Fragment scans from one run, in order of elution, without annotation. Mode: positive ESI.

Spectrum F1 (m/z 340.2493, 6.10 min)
95.085	66
105.032	498
107.085	84
109.100	80
149.057	120
163.073	211
215.017	65
227.053	79
229.110	88
245.064	147
247.081	92
247.119	255
263.076	64
265.126	229
322.268	81
337.098	70
338.104	999
340.248	240

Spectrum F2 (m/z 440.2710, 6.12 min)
95.084	94
105.032	133
133.099	90
135.114	86
149.058	143
155.009	84
180.986	209
215.019	112
233.075	145
247.084	87
267.050	84
268.257	114
299.254	999
300.258	290
373.221	203
437.188	91
437.268	96
438.191	94

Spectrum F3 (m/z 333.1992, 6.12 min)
105.032	361
121.027	56
149.057	999
150.059	107
165.051	82
197.010	43
215.018	62
215.102	57
333.200	202

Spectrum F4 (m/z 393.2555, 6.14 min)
85.027	42
95.085	26
149.058	34
227.056	24
229.071	37
245.064	36
247.081	63
261.097	47
263.074	33
335.182	47
337.196	23
353.197	32
355.210	128
373.221	159
374.224	27
391.236	134
391.286	25
393.255	999

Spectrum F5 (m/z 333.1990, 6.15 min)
93.069	41
95.085	84
105.032	452
109.099	58
121.027	84
149.057	999
150.061	142
165.052	92
197.010	54
215.019	72
217.073	51
229.072	91
231.088	54
243.086	82
247.081	149
261.096	156
331.182	42
333.200	176

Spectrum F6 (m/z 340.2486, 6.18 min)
93.070	234
95.083	227
105.031	911
121.026	362
149.056	233
163.073	496
179.000	253
197.009	491
215.019	718
227.058	204
245.067	216
247.080	175
261.099	248
337.200	202
337.228	208
338.102	999
338.233	883
340.248	995

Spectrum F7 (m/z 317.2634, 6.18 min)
81.069	84
83.084	46
93.068	45
95.085	118
97.100	66
105.032	412
107.083	42
109.099	96
119.084	58
123.115	47
133.100	67
135.115	62
147.113	42
149.057	999
150.061	91
155.139	43

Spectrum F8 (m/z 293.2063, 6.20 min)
81.069	88
93.068	102
95.048	432
105.068	119
107.048	101
107.084	80
117.068	97
119.083	110
145.099	97
149.093	167
151.109	999
163.109	169
165.126	110
179.139	153
197.008	87
215.019	155
291.189	92
293.208	684

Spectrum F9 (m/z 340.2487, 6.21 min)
81.069	105
95.050	98
105.032	620
107.083	120
109.099	164
133.098	103
147.115	105
163.072	363
178.997	123
197.007	146
215.019	206
245.069	114
247.150	104
337.202	157
337.229	132
338.102	999
338.231	422
340.251	921

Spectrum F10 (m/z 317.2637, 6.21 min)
81.069	97
83.084	59
93.070	46
95.084	155
97.099	49
105.032	397
107.083	53
109.099	116
119.083	45
121.100	42
123.114	63
133.100	72
135.115	45
141.125	64
147.115	62
149.057	999
150.062	94
161.130	49

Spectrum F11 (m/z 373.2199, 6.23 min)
85.027	83
105.031	61
107.084	68
109.100	80
123.041	74
125.094	83
149.058	404
175.071	55
215.055	51
233.065	51
247.082	59
249.060	61
311.187	76
329.195	69
355.210	87
371.179	59
371.270	999
373.221	108

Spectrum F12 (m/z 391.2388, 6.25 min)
109.101	21
147.111	22
149.058	59
196.086	21
213.075	24
215.053	46
229.069	29
233.069	52
245.066	28
247.079	40
311.190	22
343.175	30
349.161	32
367.174	36
369.190	29
371.200	38
389.228	57
391.239	999

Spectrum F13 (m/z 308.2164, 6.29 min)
93.068	52
107.084	60
109.100	65
122.058	66
133.096	45
152.105	50
164.105	672
165.107	96
178.120	77
192.134	999
193.139	95
262.211	84
288.192	75
290.208	145
291.271	51
293.207	59
306.203	44

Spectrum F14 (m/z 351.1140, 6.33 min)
81.069	60
95.086	30
107.083	34
109.101	36
119.084	31
133.098	32
147.113	49
151.109	90
165.123	53
179.141	31
263.078	34
277.209	48
311.182	64
329.197	56
349.159	28
349.194	66
349.229	38
351.115	999

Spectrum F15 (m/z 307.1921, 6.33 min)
105.068	54
107.082	53
123.041	113
164.104	151
178.120	50
179.103	75
192.132	140
193.119	999
194.123	64

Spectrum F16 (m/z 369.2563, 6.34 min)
81.033	217
93.069	152
95.048	213
105.068	169
107.083	241
109.099	246
133.099	285
147.114	190
151.109	999
152.114	125
161.130	234
165.126	246
179.140	115
231.207	127
249.217	214
259.200	119
277.211	483
369.255	184

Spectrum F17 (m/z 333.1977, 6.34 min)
105.031	367
121.100	42
149.057	999
150.059	122
197.008	41
245.068	46
247.082	48
331.181	313
333.196	409

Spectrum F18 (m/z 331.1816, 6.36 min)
91.053	57
105.032	274
105.069	45
119.047	379
135.041	54
149.057	999
150.059	128
163.072	583
311.182	51
329.196	88
331.183	227

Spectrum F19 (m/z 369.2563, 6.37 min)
81.032	329
81.069	162
93.068	230
95.048	134
107.083	264
109.099	218
121.098	162
133.098	318
135.113	134
147.114	298
151.109	999
161.129	188
165.124	451
179.138	129
231.207	184
249.214	202
277.212	674
369.255	460

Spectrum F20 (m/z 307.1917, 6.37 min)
107.084	47
123.042	97
133.098	53
165.088	295
178.120	56
179.103	103
193.119	999
194.122	53
263.194	45

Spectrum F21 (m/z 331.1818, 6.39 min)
105.031	284
106.034	49
109.099	72
119.046	50
121.097	61
133.097	50
135.041	58
149.057	999
150.060	88
163.071	59
165.088	53
193.120	45
245.066	72
247.080	55
289.145	75
311.179	128
329.190	97
331.182	976

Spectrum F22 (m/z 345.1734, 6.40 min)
105.032	191
158.978	23
163.072	166
209.068	40
215.041	78
233.050	168
255.227	21
289.113	467
290.118	42
343.217	30
345.174	999

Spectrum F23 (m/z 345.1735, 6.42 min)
81.070	25
83.086	22
105.031	257
106.037	26
163.072	170
215.017	27
215.038	61
233.053	174
289.111	540
290.114	39
343.218	46
345.174	999

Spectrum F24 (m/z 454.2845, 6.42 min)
95.084	63
135.114	46
155.007	81
282.273	127
283.278	48
313.268	999
314.272	254
369.189	41

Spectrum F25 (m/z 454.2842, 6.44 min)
85.100	42
95.084	42
155.008	44
282.274	158
283.278	42
313.268	999
314.271	236

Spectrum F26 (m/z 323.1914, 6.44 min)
109.003	114
136.997	999
155.007	117
211.068	46

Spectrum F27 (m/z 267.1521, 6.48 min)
81.069	66
93.065	127
95.084	105
98.982	210
105.066	76
136.928	187
154.939	150
172.948	279
184.072	97
190.960	150
197.004	114
210.962	83
228.972	68
245.064	68
246.984	84
249.141	282
265.136	209
267.151	999

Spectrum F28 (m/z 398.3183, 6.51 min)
85.027	811
105.030	176
109.099	88
133.098	95
144.099	214
149.056	84
157.096	84
219.206	87
237.220	95
293.172	104
311.183	319
312.189	100
327.179	236
329.193	344
339.248	293
345.188	332
353.195	117
398.318	999

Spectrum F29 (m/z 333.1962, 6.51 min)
93.067	52
95.083	46
105.032	489
106.035	68
110.975	53
131.082	63
149.057	999
150.059	173
163.070	62
164.075	53
178.998	59
197.006	165
215.016	199
216.021	90
247.080	58
317.174	131
331.180	72
333.197	266

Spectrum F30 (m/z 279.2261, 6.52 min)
67.053	200
79.053	171
81.069	999
91.053	94
93.067	191
95.084	740
105.067	155
107.085	169
109.098	268
121.098	101
131.083	180
135.114	133
149.130	138
160.986	125
173.128	109
178.996	219
197.008	272
215.018	473

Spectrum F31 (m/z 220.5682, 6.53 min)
77.037	104
95.047	90
105.032	699
106.035	53
116.998	41
160.987	190
178.998	366
197.007	776
198.012	45
215.018	999
216.021	71
217.069	58

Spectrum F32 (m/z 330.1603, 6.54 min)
79.054	45
81.070	46
95.045	54
95.084	74
105.031	999
106.036	105
135.040	49
149.057	560
160.989	122
163.071	84
178.998	170
197.007	389
199.061	54
203.056	47
215.016	410
216.020	47
217.071	91
283.115	100

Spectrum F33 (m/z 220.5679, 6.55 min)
56.966	50
77.038	84
95.047	132
105.032	902
106.035	54
116.999	79
160.989	178
178.997	470
180.000	50
197.007	879
198.009	50
199.041	57
215.017	999
216.020	96

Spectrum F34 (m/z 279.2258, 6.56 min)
67.053	230
79.053	114
81.069	999
91.053	162
93.069	189
95.084	960
107.082	146
109.099	325
121.098	283
131.083	255
135.114	140
145.098	164
147.112	131
149.129	144
173.127	189
178.997	308
197.007	405
215.018	586

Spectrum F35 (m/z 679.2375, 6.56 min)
335.183	63
335.210	51
337.098	999
338.101	210
353.192	42
365.128	648
366.131	156
676.389	48

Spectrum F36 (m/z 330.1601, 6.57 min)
67.053	77
81.069	99
95.084	83
105.031	999
106.034	78
107.083	58
149.056	838
160.988	118
163.070	146
178.997	246
179.999	60
197.008	444
198.012	57
199.058	60
215.018	643
217.069	119
221.065	57
283.116	71

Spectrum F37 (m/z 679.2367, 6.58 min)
335.183	50
335.210	56
337.097	999
338.100	202
365.128	638
366.131	144
676.388	58
676.889	48

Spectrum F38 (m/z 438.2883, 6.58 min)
105.030	104
155.007	77
155.067	65
163.070	58
266.279	999
267.281	224
284.288	207
285.293	54
364.253	69
420.278	51
435.260	56
438.286	115

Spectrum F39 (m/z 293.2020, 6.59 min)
91.053	67
93.069	113
95.082	132
105.031	307
105.070	75
109.098	83
119.082	91
133.093	73
150.981	105
160.988	256
163.071	77
178.997	382
183.997	81
197.007	850
215.017	999
233.030	119
245.185	131
263.073	65

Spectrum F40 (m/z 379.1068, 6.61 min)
105.031	812
106.036	41
163.071	999
164.076	107
215.016	61
245.064	43
335.183	51
337.195	61
353.189	43
377.218	51
379.112	58

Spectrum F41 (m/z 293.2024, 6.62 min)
77.036	132
95.047	92
100.989	154
105.032	999
119.000	106
133.097	89
137.009	118
145.014	209
149.056	400
160.988	128
163.023	366
178.997	359
181.034	194
197.008	476
215.018	845
216.023	104
267.047	127
285.059	101

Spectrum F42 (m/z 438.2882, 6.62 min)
89.058	43
155.007	50
155.067	203
266.278	999
267.281	224
284.287	216
285.294	56
364.254	103
420.274	53
435.262	49
438.288	139

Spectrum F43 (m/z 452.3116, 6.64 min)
89.057	179
105.032	92
107.069	87
111.042	78
145.120	260
155.067	999
157.083	203
163.130	435
173.078	124
217.102	173
261.128	75
313.157	187
317.186	253
331.143	183
369.154	84
421.163	99
449.243	332
450.247	172

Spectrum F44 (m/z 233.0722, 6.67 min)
77.037	63
95.048	90
105.031	725
106.035	65
116.997	41
160.987	225
178.997	464
197.007	761
198.011	69
215.018	999
216.021	101

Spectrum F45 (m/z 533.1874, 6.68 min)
105.031	935
106.034	76
163.071	999
164.074	114
178.997	61
197.007	98
215.016	124
301.101	294
362.118	817
363.121	109
381.091	148
399.101	479
400.104	110
503.125	881
504.128	283
505.129	51
521.134	316
522.138	100

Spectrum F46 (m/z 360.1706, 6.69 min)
105.031	999
106.034	69
163.071	830
164.074	81
178.996	81
197.006	137
215.017	178

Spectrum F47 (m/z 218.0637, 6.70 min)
77.037	85
95.046	198
105.032	838
117.000	56
150.979	61
160.987	191
168.992	57
178.996	477
197.007	748
211.022	46
215.016	999
216.022	56

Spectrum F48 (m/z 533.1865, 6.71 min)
105.031	917
106.034	80
163.071	999
164.074	118
178.996	64
197.006	86
215.017	130
301.101	292
362.118	807
363.121	108
381.091	142
399.100	467
400.104	111
503.125	935
504.128	289
505.129	62
521.134	278
522.137	82

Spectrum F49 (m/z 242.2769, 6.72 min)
77.038	84
95.046	60
98.982	60
105.031	635
106.036	104
150.979	74
160.988	235
161.992	46
168.992	48
178.996	380
197.008	520
198.012	152
214.981	69
215.015	999
216.016	114
242.278	223

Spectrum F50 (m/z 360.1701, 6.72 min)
105.031	999
106.034	71
160.986	43
163.071	885
164.074	85
178.997	82
197.006	124
215.016	189

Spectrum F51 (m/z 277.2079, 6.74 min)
81.032	281
81.067	244
91.051	237
93.067	202
95.047	217
95.083	195
105.066	297
107.082	229
109.098	166
119.082	240
133.097	165
151.107	168
160.986	290
165.123	182
178.996	562
197.006	724
215.016	999
277.206	224

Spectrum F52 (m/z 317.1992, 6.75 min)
105.030	414
106.034	51
149.055	999
150.057	109
317.199	66

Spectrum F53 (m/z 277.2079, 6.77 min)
81.032	193
81.068	192
93.068	148
95.047	169
95.084	202
105.067	230
107.082	152
119.081	170
133.097	253
147.113	138
151.107	176
160.986	241
165.122	121
178.996	589
197.006	868
215.016	999
273.129	112
277.205	183

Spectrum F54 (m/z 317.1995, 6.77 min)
105.030	441
149.055	999
150.059	115
317.202	116

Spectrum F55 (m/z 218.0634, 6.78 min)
77.037	62
95.048	70
105.031	890
106.034	76
150.980	79
160.985	208
165.989	49
178.996	407
189.037	42
197.006	694
198.014	70
203.051	69
213.071	50
215.016	999
216.019	62

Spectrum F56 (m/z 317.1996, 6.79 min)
105.030	425
149.055	999
150.059	100
317.198	69

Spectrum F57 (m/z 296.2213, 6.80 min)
79.053	391
81.032	767
81.069	511
91.052	395
93.067	397
95.047	523
95.083	304
105.067	411
107.083	370
109.097	304
133.097	477
147.112	250
151.107	999
165.122	715
178.995	330
197.006	546
215.017	618
277.208	328

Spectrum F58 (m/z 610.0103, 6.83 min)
89.057	44
121.061	30
133.081	85
144.073	49
166.085	27
177.106	43
247.199	46
267.150	31
291.223	26
365.125	27
407.192	44
451.219	58
495.241	34
606.411	54
607.408	44
608.002	316
608.338	290
610.008	999

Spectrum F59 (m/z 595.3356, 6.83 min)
89.058	56
121.061	32
133.082	84
144.073	36
166.085	24
177.107	53
188.098	15
221.132	18
247.198	42
291.225	25
301.145	15
407.193	42
451.218	51
495.243	42
592.393	21
593.327	363
593.661	316
595.333	999

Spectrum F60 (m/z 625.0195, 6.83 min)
133.082	42
539.990	95
622.011	999
622.678	115
623.013	286
623.346	67
625.018	421

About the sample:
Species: Homo sapiens
Instrument: impact
Method: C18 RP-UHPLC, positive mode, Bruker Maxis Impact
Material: Stool
Study: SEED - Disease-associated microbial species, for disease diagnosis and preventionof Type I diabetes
